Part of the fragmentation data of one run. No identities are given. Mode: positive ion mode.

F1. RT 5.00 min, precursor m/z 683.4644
       mz        RA
===================
  59.0615         7
 264.2712         4
 265.2712         3
 460.4532         2
 500.4433        10
 503.5054         1
 563.2831         1
 579.1887         2
 622.3023         2
 623.3199         5
 623.4268         3
 623.4529         3
 624.4319         9
 641.4457         1
 643.2878         2
 681.2302         2
 681.2855         2
 683.4639       100

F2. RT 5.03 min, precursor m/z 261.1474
       mz        RA
===================
  98.9758       100
  99.0112         5
  99.9796        45
 139.9980        29
 141.0041        21
 141.0384         6
 159.0309        56
 160.0008        12
 200.9750        10
 201.0614        15
 204.1724        13
 219.0957         7

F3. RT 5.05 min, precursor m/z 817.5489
       mz        RA
===================
 163.1095         9
 179.1070         4
 184.0719         2
 203.1459         1
 219.1721        33
 364.1844         3
 413.2620         1
 470.2296        10
 526.2887         5
 576.2764         7
 582.3489         3
 632.3330        11
 634.4664         2
 688.3942        26
 744.4586        11
 779.6185         1
 800.5175         7
 817.5482       100

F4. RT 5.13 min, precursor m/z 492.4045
       mz        RA
===================
 102.1287         6
 224.2351        11
 228.2269         8
 236.2355       100
 251.0447         8
 254.2483         9
 264.2681        85
 282.2813        11
 307.1068         9
 363.1701        25
 419.2312         8
 474.4653        27
 475.2974        32
 475.3934         5
 492.4077        34

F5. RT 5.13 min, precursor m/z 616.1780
       mz        RA
===================
 371.2042         1
 557.1612        15
 598.1718         1
 614.1830         2
 616.1746       100

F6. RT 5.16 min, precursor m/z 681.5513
       mz        RA
===================
 468.4732         2
 474.4681         2
 492.4763         2
 498.4859        18
 622.4774        35
 681.5519       100

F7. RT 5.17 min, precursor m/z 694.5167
       mz        RA
===================
 280.2622         2
 346.0128         1
 448.7817         3
 449.2843         1
 474.4670         9
 475.4706         2
 492.4766        10
 493.4812         2
 579.5325         3
 624.4084         1
 628.4028         1
 654.4171         4
 655.4213         1
 664.9807         9
 665.4827         5
 692.2853         1
 692.7878         1
 694.5181       100

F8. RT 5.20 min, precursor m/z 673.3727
       mz        RA
===================
 184.0719       100
 493.4750         5
 548.0245         8
 655.5240        25
 656.5055        24

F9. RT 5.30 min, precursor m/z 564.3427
       mz        RA
===================
 203.1408         3
 219.1733        61
 260.1627        26
 346.1747        36
 564.3430       100

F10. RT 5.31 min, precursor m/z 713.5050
       mz        RA
===================
 125.0018         2
 162.9513         3
 184.0730        40
 454.7941         2
 502.4861         4
 518.4794         2
 654.4221        27
 667.4686         3
 684.0104         4
 701.5555         3
 702.5715         6
 703.5687         2
 713.5051       100

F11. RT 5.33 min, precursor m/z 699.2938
       mz        RA
===================
 184.0733        28
 421.3269        10
 514.4576        11
 515.4659         9
 516.4299         7
 516.4705        70
 518.4974         7
 639.1584        16
 639.4578        48
 640.4604       100
 675.5355        33

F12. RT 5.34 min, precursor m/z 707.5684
       mz        RA
===================
 494.4914         2
 500.4808         1
 518.4937         2
 524.4988        17
 648.4948        27
 707.5672       100

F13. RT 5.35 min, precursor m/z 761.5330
       mz        RA
===================
 184.0721        22
 219.1718         5
 444.2180        13
 472.7821        12
 503.2917         5
 540.4742        25
 650.4220         6
 664.4671        33
 665.4673         7
 680.4333         8
 701.9852        15
 702.4850        10
 703.5664        21
 723.5396        83
 724.5424        22
 731.5207        48
 732.0242        40
 761.5320       100

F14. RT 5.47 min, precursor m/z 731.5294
       mz        RA
===================
 184.0725       100
 185.0751         7
 301.1418         6
 453.3322        15
 514.4701        22
 548.4788        20
 629.5388        12
 638.4609         9
 664.4646         6
 672.4636        17
 672.4794         9
 713.5927        10

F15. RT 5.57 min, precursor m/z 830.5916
       mz        RA
===================
 184.0725       100
 250.2523        15
 488.4806         9
 506.4989         6
 550.3521         8
 605.4030        17
 643.4625         6
 645.4349        49
 647.4942         7
 674.4363         9
 770.4813         8
 771.4871         8
 772.5462         5
 784.5464         5

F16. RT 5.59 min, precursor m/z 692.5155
       mz        RA
===================
 184.0725       100
 185.0754        40
 186.0768        33
 187.0798         5
 301.1402         4
 690.3377         4

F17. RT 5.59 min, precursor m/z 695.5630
       mz        RA
===================
 488.4804         1
 506.4893         2
 512.5009        16
 580.5347         2
 636.4931        30
 695.5651       100

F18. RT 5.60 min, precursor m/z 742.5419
       mz        RA
===================
 184.0726        20
 558.4845         2
 559.4894         8
 682.4741         2
 683.4835        15
 742.5433       100

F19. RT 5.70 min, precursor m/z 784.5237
       mz        RA
===================
 124.9998         5
 146.9797         5
 184.0718        99
 185.0721         7
 186.0774         8
 203.1449         6
 219.1729       100
 526.3212         5
 579.4965         8
 593.4434        10
 593.4964         6
 601.4776        34
 601.5275         5
 725.4693        40

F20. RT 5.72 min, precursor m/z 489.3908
       mz        RA
===================
 149.0963        11
 151.0732         5
 159.0814        10
 177.0890        15
 191.1421         6
 205.1242         4
 289.2199         5
 364.3572         6
 383.3620         6
 411.3668         6
 429.3718        76
 489.3931       100

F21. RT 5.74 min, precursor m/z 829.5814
       mz        RA
===================
 124.9983         5
 146.9820         4
 184.0724       100
 219.1704         9
 621.4734         6
 645.4789        11
 646.4863        31
 744.4663         5
 769.4903         9
 770.4780        48
 804.5363        11
 826.9758         6

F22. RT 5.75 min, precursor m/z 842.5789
       mz        RA
===================
  59.0614         2
 162.9599         1
 184.0717         3
 435.1895         2
 457.2343         2
 516.3044         4
 565.5161         3
 566.3185         2
 659.4385         2
 659.4606         2
 686.4402         1
 771.5737         3
 783.4357        11
 783.4790         1
 783.5329         1
 784.5852         1
 807.6075         1
 842.5748       100

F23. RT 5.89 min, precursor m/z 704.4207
       mz        RA
===================
 124.9996         7
 184.0724       100
 185.0744        43
 686.5676        12
 702.3131         5

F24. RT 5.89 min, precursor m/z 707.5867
       mz        RA
===================
 124.9993         2
 184.0727        31
 185.0757        17
 186.0768        17
 187.0795         5
 704.5790         1
 707.5878       100

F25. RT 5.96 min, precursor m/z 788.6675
       mz        RA
===================
  86.0970        11
 184.0727         7
 198.0882         3
 361.2723         1
 502.3283         1
 599.5021         3
 603.5330         2
 605.5106         2
 647.5021        21
 648.5054         1
 717.5884         4
 729.5031         2
 788.6628       100

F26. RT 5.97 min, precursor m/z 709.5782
       mz        RA
===================
 184.0738         4
 185.0768         2
 502.5010         2
 520.5060         3
 526.5157        17
 650.5109        33
 709.5812       100

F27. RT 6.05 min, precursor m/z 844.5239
       mz        RA
===================
 162.9557         1
 184.0729         4
 461.2037         1
 542.3199         2
 661.4589         2
 757.5580         2
 773.5786         1
 785.4518        18
 844.5237       100

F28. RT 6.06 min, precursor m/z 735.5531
       mz        RA
===================
 184.0737        11
 502.4977         9
 520.5070        14
 522.5175         9
 528.5133        11
 546.5258        18
 547.5247         4
 552.5326        57
 676.5251       100
 682.4467         5
 706.0186        18
 706.5248        10
 708.4641         6
 733.2401         5

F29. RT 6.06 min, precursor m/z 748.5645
       mz        RA
===================
 184.0724         6
 185.0776         2
 186.0777         2
 308.2937         2
 475.8028         2
 476.3051         1
 528.5130         7
 529.5157         1
 546.5225         7
 547.5269         2
 708.4677         2
 709.4693         1
 719.0271         5
 719.5323         4
 744.5519         1
 745.5367         1
 746.6398         1
 748.5637       100

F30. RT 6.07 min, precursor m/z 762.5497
       mz        RA
===================
 164.0072         1
 184.0726         8
 478.3237         1
 502.3279         2
 503.3262         1
 503.3357         1
 528.5248         2
 557.4965         1
 573.4851         2
 577.5151         1
 579.4945         5
 600.5193         1
 621.4855        10
 703.4668        11
 704.5829         2
 719.4617         2
 760.1100         2
 762.5498       100

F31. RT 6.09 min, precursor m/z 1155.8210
       mz        RA
===================
 184.0746        24
 502.3293         2
 649.5093         3
 666.4799        11
 692.4813         3
 692.5024         3
 719.4603         5
 725.5548        10
 726.5519         5
 751.5706        25
 752.5717        10
 753.5767         3
 778.5463         8
 804.5480        16
 829.5497         3
 832.5706         3
1015.7137         5
1155.8323       100

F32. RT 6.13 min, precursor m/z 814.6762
       mz        RA
===================
  86.0969         6
 184.0721        26
 198.0873         3
 550.3288         1
 629.5469         5
 631.5226         1
 673.5192         3
 743.6057         4
 755.5163         1
 756.5519        11
 806.5694         6
 814.6782       100

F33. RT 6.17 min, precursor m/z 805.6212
       mz        RA
===================
 184.0730       100
 622.4868         6
 746.4814         7
 803.9691         5
 805.6191        49

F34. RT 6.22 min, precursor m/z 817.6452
       mz        RA
===================
  86.0968         7
 124.9997         2
 184.0721        29
 185.0753         3
 198.0880         3
 496.3368         1
 550.3277         1
 634.4875         2
 645.4843         1
 746.5689         8
 758.4791         2
 759.5720         3
 769.4783         2
 804.5527         1
 805.5504         1
 806.5667        20
 807.5723         5
 817.6406       100

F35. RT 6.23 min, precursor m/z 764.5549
       mz        RA
===================
 184.0726         9
 579.5336        22
 623.5021       100

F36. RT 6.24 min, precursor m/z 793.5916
       mz        RA
===================
 184.0726        30
 185.0757         3
 526.3270         1
 621.4807         3
 623.5004         3
 624.5043         2
 745.4774         3
 782.5671        14
 783.5748         4
 793.5912       100

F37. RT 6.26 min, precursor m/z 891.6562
       mz        RA
===================
  86.1007         7
 184.0742         8
 631.5572        17
 808.5768        13
 891.6550       100

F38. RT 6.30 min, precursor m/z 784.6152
       mz        RA
===================
 124.9995         4
 184.0728       100
 185.0757        47
 186.0772        20
 782.0435         7

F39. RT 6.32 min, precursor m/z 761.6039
       mz        RA
===================
 184.0726       100
 185.0756        52
 186.0771        40
 187.0796         6
 759.1275         5

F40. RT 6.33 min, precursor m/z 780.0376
       mz        RA
===================
 146.9808        12
 184.0724        11
 575.5038        18
 597.4854        73
 721.4784       100

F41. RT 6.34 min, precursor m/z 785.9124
       mz        RA
===================
 184.0728       100
 185.0757        26
 186.0770        13

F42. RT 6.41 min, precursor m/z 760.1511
       mz        RA
===================
 124.9988         5
 184.0720       100
 185.0749        44
 186.0767        18
 758.1255         5

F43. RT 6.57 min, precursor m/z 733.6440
       mz        RA
===================
 184.0729       100
 185.0758        37
 186.0771        15
 715.6004         4

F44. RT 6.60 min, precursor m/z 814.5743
       mz        RA
===================
 184.0726        14
 185.0756         4
 186.0775         3
 602.5224         1
 609.5263         2
 624.5040         2
 629.5496         1
 631.5097         7
 755.4971        27
 814.5758       100

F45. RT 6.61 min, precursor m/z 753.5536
       mz        RA
===================
 570.5201        62
 694.5121       100

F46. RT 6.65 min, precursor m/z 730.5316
       mz        RA
===================
 184.0719        46
 589.5174        82
 730.5370       100

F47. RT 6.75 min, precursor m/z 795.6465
       mz        RA
===================
 184.0728       100
 185.0758        28
 793.0422         7

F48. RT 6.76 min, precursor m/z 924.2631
       mz        RA
===================
 184.0757         5
 223.0611         2
 266.9974         3
 281.0518        10
 285.0088         3
 297.0753         2
 341.0185        18
 355.0717        33
 371.1018        21
 429.0889        17
 445.1224        17
 503.1088         2
 519.1411         4
 577.1195         3
 822.6229         2
 889.2285        12
 889.2646         2
 924.2724       100

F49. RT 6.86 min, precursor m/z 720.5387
       mz        RA
===================
 184.0729         4
 577.5179        10
 578.5219        13
 579.5250       100
 720.5439        78

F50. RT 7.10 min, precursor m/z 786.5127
       mz        RA
===================
 124.9996         7
 184.0724       100
 524.3713         5
 784.0684        12

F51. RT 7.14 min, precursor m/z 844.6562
       mz        RA
===================
 184.0724        94
 652.5384        22
 661.5577         6
 776.5352         4
 785.5410        19
 786.5989       100
 835.6028         9

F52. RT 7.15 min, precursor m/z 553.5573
       mz        RA
===================
 252.2677         8
 253.2715         8
 264.2684        73
 265.2718        78
 282.2788        11
 283.2821        12
 505.5164         5
 517.5167        17
 535.5280       100

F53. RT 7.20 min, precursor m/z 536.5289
       mz        RA
===================
 252.2681         3
 253.2704         6
 264.2672        25
 265.2702        48
 266.2736        23
 282.2785         3
 283.2812         6
 284.2863         3
 506.5228         3
 518.5196         9
 536.5287       100

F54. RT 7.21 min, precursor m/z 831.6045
       mz        RA
===================
  86.0967        18
 184.0713        52
 198.0881        13
 506.3569        78
 517.3122         9
 528.3400       100
 529.3451        24
 547.3149        12
 629.5473        52
 630.5519        11
 648.5018        12
 648.5687        21
 678.4616        17
 689.4551        41
 689.9521        13
 744.5815        17
 760.6119        15
 760.6296        28

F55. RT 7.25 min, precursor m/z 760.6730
       mz        RA
===================
 124.9995         4
 184.0727       100
 185.0756        26
 742.6312         6

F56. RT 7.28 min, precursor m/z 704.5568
       mz        RA
===================
 184.0724        22
 185.0769         4
 340.2916         3
 561.7305         4
 563.5374        78
 704.5638       100

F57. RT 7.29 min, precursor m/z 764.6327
       mz        RA
===================
 184.0727       100
 185.0757        34
 186.0771        14

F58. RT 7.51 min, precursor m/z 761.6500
       mz        RA
===================
 184.0728        70
 185.0756         6
 761.6454       100

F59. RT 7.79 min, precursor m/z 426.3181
       mz        RA
===================
  86.0969         1
 118.9192         1
 136.9308         2
 162.9459        15
 180.9551         1
 184.0707         2
 222.0205         3
 240.0318         2
 264.2678        13
 265.2707         3
 307.2051         2
 374.3724         1
 400.1900         1
 404.3152         1
 417.3144        17
 417.8141         8
 422.3311         1
 426.3197       100

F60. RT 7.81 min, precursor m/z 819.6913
       mz        RA
===================
 184.0715        15
 504.8433         2
 586.5900         6
 604.5994         6
 605.6028         2
 612.6068         6
 626.5826         6
 630.6173         7
 631.6154         2
 636.6250         8
 750.5743         4
 760.6182        18
 766.5441         2
 790.1111        12
 790.6132         9
 809.6537         2
 817.0178         3
 819.6903       100

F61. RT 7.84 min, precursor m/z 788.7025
       mz        RA
===================
 124.9994         5
 184.0725       100
 185.0754        32
 770.6612        10
 786.1282         5

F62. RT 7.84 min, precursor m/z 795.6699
       mz        RA
===================
 184.0725        38
 185.0753         7
 264.2692         3
 612.5657         3
 612.6027         3
 736.5577        12
 736.6021         4
 788.6675         2
 795.6740       100

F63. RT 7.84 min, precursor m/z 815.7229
       mz        RA
===================
 184.0730       100
 185.0759        33
 186.0773        12
 797.6794         6

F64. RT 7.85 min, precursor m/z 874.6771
       mz        RA
===================
  86.0968         1
 184.0727        15
 198.0880         1
 787.6633         1
 803.6899         1
 874.6689       100

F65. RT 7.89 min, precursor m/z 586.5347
       mz        RA
===================
 264.2677        22
 313.2729       100
 551.5030        92
 569.5131         6
 586.5392        21

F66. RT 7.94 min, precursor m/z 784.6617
       mz        RA
===================
 184.0729        57
 236.2357         6
 264.2681        20
 586.5948        14
 604.6032        49
 622.6166         9
 643.5992         6
 725.5104         5
 766.6561       100
 784.6642        52

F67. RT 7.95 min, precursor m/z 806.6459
       mz        RA
===================
 184.0724        12
 264.2647         1
 361.2737         3
 387.2905         4
 420.3210         1
 446.3391         2
 604.6016         1
 623.4985         3
 665.5873         2
 747.4947         3
 747.5914         1
 766.5430         1
 777.1166         1
 777.6110         1
 788.5966         1
 803.9624         1
 806.6462       100

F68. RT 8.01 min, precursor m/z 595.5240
       mz        RA
===================
 236.2358        36
 237.2392        25
 254.2469         6
 264.2672        13
 265.2699        16
 313.2719        20
 339.2885         9
 547.5718         6
 559.5659        12
 577.5209        41
 577.5757       100
 595.5276        41

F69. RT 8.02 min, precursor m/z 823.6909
       mz        RA
===================
 184.0730         8
 640.5986        48
 764.5917       100

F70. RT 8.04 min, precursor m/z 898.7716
       mz        RA
===================
  86.0969         6
 198.0878         3
 693.6117         3
 715.5980        11
 827.6964         4
 839.5897        47
 898.7717       100

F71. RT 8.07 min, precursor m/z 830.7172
       mz        RA
===================
 184.0721        19
 185.0746         5
 186.0767         3
 625.5064         1
 640.5952         1
 647.4968         3
 650.6458         3
 668.6520         4
 764.5783         1
 770.5880         1
 771.4921         3
 777.6016         1
 778.6011         1
 787.5574         1
 823.6654         3
 824.6736         4
 825.6786         2
 830.7067       100

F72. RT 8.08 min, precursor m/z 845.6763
       mz        RA
===================
  86.0963         2
 184.0724         3
 198.0888         1
 742.5372         2
 742.5709         1
 758.5643         1
 774.5978         4
 786.5416         3
 786.5618         2
 787.5634         1
 787.6067         6
 787.6678         2
 816.1163         1
 816.6263         1
 823.6569         1
 835.6631         1
 836.6854         1
 845.6685       100

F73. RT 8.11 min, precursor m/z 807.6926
       mz        RA
===================
 184.0717         3
 594.6136         1
 624.4993         1
 624.5706         3
 624.6279         8
 748.4974         2
 748.5669         3
 748.6190        23
 807.6919       100

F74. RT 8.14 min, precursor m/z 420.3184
       mz        RA
===================
  85.1026         1
 107.0478         1
 118.9213         3
 149.0217         8
 150.0250         3
 162.9449        18
 180.9536         3
 184.0701         3
 222.0198         3
 240.0272         5
 250.2530         1
 264.2676         6
 313.0105         6
 362.3820         2
 405.3201         2
 411.3129        23
 411.8159        10
 420.3194       100

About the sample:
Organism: Homo sapiens
Preparation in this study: Serum lipid extraction.
Study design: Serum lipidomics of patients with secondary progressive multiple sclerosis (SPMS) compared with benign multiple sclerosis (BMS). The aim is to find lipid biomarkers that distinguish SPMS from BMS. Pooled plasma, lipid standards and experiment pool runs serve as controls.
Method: LC-QTOF positive mode
Clinical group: benign multiple sclerosis
Material: serum
Study: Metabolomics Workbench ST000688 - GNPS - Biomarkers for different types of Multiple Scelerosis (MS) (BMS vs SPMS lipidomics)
